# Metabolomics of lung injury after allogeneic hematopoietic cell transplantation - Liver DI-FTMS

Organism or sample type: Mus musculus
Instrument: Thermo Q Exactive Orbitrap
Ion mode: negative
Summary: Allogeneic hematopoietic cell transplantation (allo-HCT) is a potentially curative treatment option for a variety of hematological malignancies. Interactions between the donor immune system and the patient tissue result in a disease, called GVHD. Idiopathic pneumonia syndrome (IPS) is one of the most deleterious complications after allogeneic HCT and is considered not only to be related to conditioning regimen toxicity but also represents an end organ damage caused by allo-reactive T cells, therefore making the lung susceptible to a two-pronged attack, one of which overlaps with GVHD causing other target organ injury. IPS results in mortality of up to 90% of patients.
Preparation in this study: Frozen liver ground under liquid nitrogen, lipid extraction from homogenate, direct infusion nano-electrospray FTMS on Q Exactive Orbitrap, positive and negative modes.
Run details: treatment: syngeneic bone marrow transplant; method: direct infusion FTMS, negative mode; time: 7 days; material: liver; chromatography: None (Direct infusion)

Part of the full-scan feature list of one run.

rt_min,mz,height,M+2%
0.88,836.651,9.2e4,-
1.24,827.579,2.3e5,-
1.33,793.536,9.1e5,-
1.33,769.550,2.6e5,-
1.33,742.541,2.2e5,-
1.33,793.550,1.4e5,-
1.33,831.599,9.2e4,-
1.60,852.583,1.7e5,-
1.60,923.767,1.4e5,-
1.69,793.536,1.1e6,-
1.69,770.536,3.3e5,-
1.69,869.568,2.9e5,-
1.69,871.574,2.6e5,-
1.69,849.663,2.3e5,-
1.69,829.593,1.8e5,-
1.69,875.587,1.1e5,-
1.69,765.570,8.2e4,-
1.69,927.772,8.1e4,-
1.69,745.551,7.6e4,-
1.69,744.547,7.0e4,-
1.78,654.487,8.5e4,-
1.78,904.775,8.4e4,-
1.87,631.490,6.9e4,-
1.96,216.082,8.7e5,-
1.96,822.580,7.9e4,-
2.05,826.584,3.1e5,-
2.05,901.757,1.6e5,-
2.05,924.761,1.3e5,-
2.05,792.546,1.1e5,-
2.14,769.551,2.4e5,-
2.14,804.575,1.9e5,-
2.14,831.600,9.0e4,-
2.14,287.142,8.8e4,-
2.23,1322.703,7.6e4,-
2.32,1424.808,9.7e4,-
2.32,1053.835,7.1e4,-
2.41,852.844,1.3e5,-
2.41,786.853,1.2e5,-
2.41,1074.827,1.1e5,-
2.41,1153.829,1.0e5,-
2.41,1522.691,1.0e5,-
2.41,1590.793,8.9e4,-
2.41,1487.696,8.7e4,-
2.41,217.085,8.4e4,-
2.41,250.976,8.0e4,-
2.59,251.166,1.4e5,-
2.59,1587.689,1.0e5,-
2.68,1141.822,1.1e5,-
2.68,1390.805,8.6e4,-
2.77,768.547,2.9e5,-
2.77,919.752,2.2e5,-
2.77,173.442,1.6e5,-
2.77,805.585,1.2e5,-
2.77,815.521,1.0e5,-
2.77,823.629,8.5e4,-
2.86,890.710,2.1e5,-
2.86,1254.714,9.9e4,-
2.86,791.521,9.3e4,-
2.86,1220.712,8.7e4,-
2.86,875.587,7.5e4,-
2.95,918.742,3.9e5,109
2.95,916.726,3.2e5,-
2.95,827.588,2.7e5,-
2.95,867.552,2.7e5,-
2.95,898.746,2.5e5,-
2.95,871.575,2.2e5,-
2.95,849.663,2.1e5,-
2.95,901.758,1.6e5,-
2.95,829.594,1.5e5,-
2.95,900.762,1.4e5,-
2.95,851.661,1.1e5,-
2.95,854.598,1.1e5,-
2.95,1324.814,1.0e5,-
2.95,1490.799,1.0e5,-
2.95,1184.811,9.6e4,-
2.95,1286.704,9.5e4,-
2.95,1400.713,9.5e4,-
2.95,1350.792,9.2e4,-
2.95,830.580,9.0e4,-
2.95,822.580,9.0e4,-
2.95,836.651,8.9e4,-
2.95,928.778,8.7e4,-
2.95,654.487,8.7e4,-
2.95,808.595,7.9e4,-
2.95,655.490,7.6e4,-
3.04,894.733,4.4e5,-
3.04,892.726,3.6e5,-
3.04,795.534,3.2e5,-
3.04,804.579,2.0e5,-
3.04,924.763,1.6e5,73
3.04,923.759,1.6e5,-
3.04,804.582,1.5e5,-
3.04,904.766,1.2e5,-
3.04,903.771,1.2e5,-
3.04,943.510,1.2e5,-
3.04,905.770,1.1e5,-
3.04,593.435,9.8e4,-
3.04,657.506,9.5e4,-
3.04,809.591,9.4e4,-
3.04,832.605,9.1e4,-
